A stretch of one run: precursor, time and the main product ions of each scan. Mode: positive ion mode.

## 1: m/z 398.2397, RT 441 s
398.2393 100
198.0511 12
55.0513 10
91.0562 8
295.1894 5
203.1694 5
129.0715 4
271.2253 2
353.2386 2
271.2427 2

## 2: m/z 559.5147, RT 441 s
559.5164 100
515.3214 14
167.0650 8
85.1026 7
457.2748 7
494.3464 5
59.0465 5
237.1536 5
110.0324 4
448.2267 3
357.1800 3
502.3811 3
183.0666 3
239.1629 2

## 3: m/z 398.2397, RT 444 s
398.2394 100
313.1931 18
382.2024 8
158.9623 7
56.0475 5
295.1949 4
313.2368 1

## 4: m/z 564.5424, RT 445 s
564.5456 100
282.2826 19
79.0537 10
255.2506 8
90.9770 7
281.3044 7
158.9624 7
97.1080 6
546.5010 6
197.0743 5
226.9507 5
508.4916 5
548.5043 4
57.0324 4

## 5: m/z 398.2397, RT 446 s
398.2373 100
85.9946 13
95.0853 7
383.2097 6
57.0315 6
172.9731 3
129.9885 3

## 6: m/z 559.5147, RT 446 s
559.5128 100
299.2068 14
515.3377 9
544.4806 8
515.3128 8
458.2817 7
531.3941 5
469.3039 5
516.3308 5
183.0566 5
91.0775 4
356.3226 4
285.1300 3
517.3308 3

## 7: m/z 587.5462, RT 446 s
587.5455 100
71.0884 5
282.2751 4
572.5320 4
378.3091 4
558.4630 3
99.0827 3
543.2778 3
247.0631 3
570.5724 2
64.0455 2

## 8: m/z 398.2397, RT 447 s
398.2428 100
59.0521 10
201.1719 7
241.1542 6
384.2192 5
181.1229 5
119.0488 4
154.8593 3
308.1172 2

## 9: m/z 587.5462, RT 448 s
587.5479 100
419.3492 7
565.8769 6
169.9748 5
565.3733 4
123.0840 4
361.1969 3
175.9499 3
508.4122 2
434.3778 2
558.6100 2
543.3603 2
310.3054 1
584.3806 1

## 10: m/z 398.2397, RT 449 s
398.2395 100
295.1850 12
383.2083 10
85.9982 7
214.1712 6
355.1828 6
313.1838 4
311.1863 3
355.2213 2

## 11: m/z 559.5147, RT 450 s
559.5170 100
515.3193 45
457.2652 19
516.3262 17
299.1441 12
348.2568 11
281.2963 7
350.2922 6
255.1552 6
141.8737 4
417.2562 2

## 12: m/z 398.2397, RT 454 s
398.2408 100
187.1082 10
314.2039 7
163.1473 7
316.3127 3
236.8060 3
283.2802 2
317.0726 2

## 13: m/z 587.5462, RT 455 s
587.5482 100
150.1011 10
393.3198 6
215.1693 6
329.0543 5
541.5074 4
497.4454 4
309.3260 4
566.4328 4
436.3957 3
572.5084 3
272.2336 2
315.1488 2
218.2793 2

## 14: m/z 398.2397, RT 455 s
398.2391 100
147.1209 7
299.1465 4
382.2056 3
173.1046 2
257.7474 2
295.1943 2
339.9170 1

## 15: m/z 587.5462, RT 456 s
587.5461 100
281.2891 8
544.4876 8
370.2376 7
314.0199 6
81.0319 4
87.0444 4
565.8796 4
367.0285 2
130.1193 1

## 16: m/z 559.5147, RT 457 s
559.5166 100
515.3154 31
183.0689 15
66.9128 10
513.3688 9
281.3021 8
156.9874 8
172.1090 6
177.0149 6
514.3406 6
189.1555 5
515.8308 4
515.2597 4
418.3419 4

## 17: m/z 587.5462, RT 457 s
587.5497 100
80.0551 6
129.9840 5
214.9689 4
423.9015 4
364.3055 4
269.2072 3
214.1655 3
501.3349 2
584.2901 1
559.0528 1

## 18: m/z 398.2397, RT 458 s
398.2408 100
57.0713 15
91.0601 10
353.2430 5
354.1145 3
247.1225 2
381.3487 1

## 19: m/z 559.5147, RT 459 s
559.5179 100
515.3175 24
70.0644 9
473.2735 9
110.0324 9
205.0394 7
270.1851 6
221.0269 4
513.3677 4
425.9884 4
129.9849 4
73.0260 3
474.3939 3
415.2254 3

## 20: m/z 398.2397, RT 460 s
398.2434 100
219.0962 13
215.1651 10
90.9771 10
51.0215 9
57.0695 8
99.9517 6
302.1969 4
126.9723 4
382.0994 4
325.3291 3
383.0088 3
380.9984 2
353.2558 2

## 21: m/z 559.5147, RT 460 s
559.5148 100
515.3163 25
102.0930 12
542.4686 9
91.0541 8
194.1225 8
64.9754 7
516.3180 6
401.2331 5
513.3674 5
346.8297 3
556.6429 3
224.1382 1

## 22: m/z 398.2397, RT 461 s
398.2359 100
382.2062 20
277.0323 11
90.9734 8
354.3076 3
203.0884 3
314.7796 3
295.1871 2

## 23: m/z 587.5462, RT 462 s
587.5463 100
544.0377 6
533.3431 3
545.1254 3
560.0649 3
571.5900 2
516.3080 1
419.2415 1
280.7672 1
544.3425 1
352.3007 1

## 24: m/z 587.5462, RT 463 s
587.5482 100
507.3372 7
90.9762 7
129.9878 6
177.1714 5
87.0460 4
310.3059 4
191.1760 4
313.2200 4
231.1009 4
247.1994 3
232.2914 3
570.5069 2
310.3304 1

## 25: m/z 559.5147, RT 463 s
559.5165 100
299.7575 12
256.1240 10
59.0490 10
515.3170 10
248.1231 8
140.0395 7
110.0363 5
399.2303 5
457.2804 4
427.3069 4
191.1389 4
183.9978 3
278.1882 3

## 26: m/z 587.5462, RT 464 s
587.5466 100
543.3480 11
81.0673 9
397.1744 9
424.2624 7
281.2918 6
501.4421 5
557.5766 5
531.3806 1

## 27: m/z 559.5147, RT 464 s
559.5147 100
515.3128 11
89.0585 11
201.1231 11
129.9846 10
515.3427 6
469.3146 6
126.8937 6
513.3681 5
327.2069 5
184.0585 4
542.4651 4
239.1648 3
334.9833 3

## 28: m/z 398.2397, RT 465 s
398.2430 100
87.9775 19
164.8707 8
311.2997 7
382.2010 7
383.1002 6
326.1511 5
87.9984 2
67.0168 1

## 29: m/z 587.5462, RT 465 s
587.5473 100
162.9995 10
80.9477 9
124.0495 5
91.0547 5
228.1788 4
253.1360 3
282.2806 3
87.0444 3
310.3091 2
508.7861 2

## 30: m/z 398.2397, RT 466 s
398.2411 100
197.0352 10
89.0628 7
229.0824 5
73.0256 5
57.0708 4

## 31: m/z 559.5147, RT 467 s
559.5173 100
515.3240 29
183.0567 11
225.1102 7
557.9001 4
515.9484 3
441.4420 3
140.0515 3
532.4658 2
516.3229 1

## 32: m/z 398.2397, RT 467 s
398.2403 100
382.2048 10
73.0283 9
353.1638 6
353.2303 5
213.1701 4
384.4139 3

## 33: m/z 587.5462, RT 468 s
587.5458 100
91.0551 8
95.0832 8
584.2568 6
99.0432 6
487.3195 5
406.3657 4
552.0182 3
135.0043 3
282.2842 3
556.5769 3
236.1478 2
368.2026 2
57.0696 2

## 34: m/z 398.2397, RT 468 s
398.2406 100
253.1429 12
190.1597 6
216.1789 4
340.2247 4
382.2073 4
368.2039 4
129.9839 3
311.1772 3
77.9464 2

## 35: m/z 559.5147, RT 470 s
559.5187 100
515.3148 17
97.0999 16
457.2733 13
513.3745 12
67.0171 8
283.1066 6
265.1217 4
239.1268 3
425.3264 3
220.0148 3
421.2495 3
300.1581 3
104.9742 3

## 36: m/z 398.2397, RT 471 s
398.2429 100
91.0542 17
71.0856 13
86.0020 7
305.1619 3
382.9100 1

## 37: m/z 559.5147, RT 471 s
559.5159 100
515.3165 24
137.0071 21
280.0814 12
357.1792 9
91.0531 8
469.3068 6
122.0667 5
304.2746 5
83.0857 5
110.0317 5
516.3558 4
241.1022 3
457.2945 2

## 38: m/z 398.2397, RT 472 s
398.2391 100
382.2018 11
69.0667 5
384.1728 4
353.2342 3
111.0429 2
90.9819 1
383.2138 1
369.0779 1

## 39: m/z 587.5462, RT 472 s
587.5474 100
545.3616 12
99.1172 12
217.0743 9
57.0668 7
565.4136 5
559.0596 5
403.0954 5
230.1856 5
476.4192 3
174.0094 2
571.4695 1

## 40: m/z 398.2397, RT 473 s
398.2401 100
85.9999 13
93.0617 10
354.3095 9
313.1688 7

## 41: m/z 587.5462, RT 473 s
587.5468 100
128.0777 8
57.0685 7
571.2524 4
309.3356 4
90.9737 3
129.9856 3
320.8050 2
573.1008 2
225.1404 2
335.0846 2
147.0768 2
282.2767 1
531.4302 1

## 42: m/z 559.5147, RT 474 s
559.5151 100
57.0329 10
89.0574 8
515.3220 6
469.3067 6
516.3117 5
457.2672 5
516.3324 4
64.9747 4
305.1602 4
332.3180 3
458.2860 2
516.7725 2
218.0427 1

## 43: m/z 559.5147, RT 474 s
559.5132 100
515.3208 30
168.0736 23
557.2252 17
68.9934 9
455.0434 8
134.9999 8
458.2939 7
309.0047 7
418.3365 7
129.9858 7
544.4753 6
399.2405 6
468.3200 6

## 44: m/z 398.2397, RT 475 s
398.2416 100
166.0987 6
285.9442 5
340.2189 4
173.1634 1

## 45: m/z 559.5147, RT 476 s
559.5202 100
515.3120 25
123.0391 18
516.3238 16
235.2006 12
457.2702 10
91.0547 9
285.1404 9
515.3518 8
412.2841 4
332.1295 2
516.7104 1
189.0197 1

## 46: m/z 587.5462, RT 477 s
587.5479 100
427.3179 8
147.1148 4
462.4061 3
191.1092 3
338.2760 2
162.9969 2
85.9973 2

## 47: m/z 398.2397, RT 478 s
398.2421 100
85.9952 20
204.1010 11
382.2014 9
313.1757 9
353.2416 7
326.1136 6
311.1738 4
81.0343 1

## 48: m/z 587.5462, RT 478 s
587.5455 100
73.0292 12
285.1693 6
71.0876 5
565.8854 4
158.9747 3
566.3846 3
565.3729 2
241.2610 2
199.1328 1

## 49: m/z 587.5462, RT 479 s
587.5475 100
81.0285 13
121.0640 9
60.0444 9
340.1188 7
251.1782 6
350.1184 5
545.2184 4
137.0950 4
565.3990 4
475.2821 3
565.3661 3
247.2076 2
249.2581 2

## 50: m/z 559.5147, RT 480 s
559.5170 100
515.3085 39
85.1024 15
514.2557 14
218.0622 10
110.0314 9
478.8193 8
457.2736 8
331.1348 7
312.1148 7
473.2715 5
393.8958 5
184.0773 5
458.2873 4

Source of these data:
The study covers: Scopulariopsis sp, Beauveria sp.
MS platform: 6545 Quadrupole Time-of-Flight
Study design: Extracts of many fungi co-isolated from a mullet fish gut were compared by GNPS molecular networking to find producers of scopularide lipodepsipeptides. The runs are extracts of different fungal isolates, with no replicated comparison groups.
Preparation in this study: Fungal cultures on agar, extracted with ethyl acetate, analysed by LC-MS/MS on a 6545 Q-TOF (positive mode) for GNPS networking.
Sample: strain: CMB-F638; material: fungal culture extract; extract: ethyl acetate
Data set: FISH LIBRARY Lipodepsipeptides
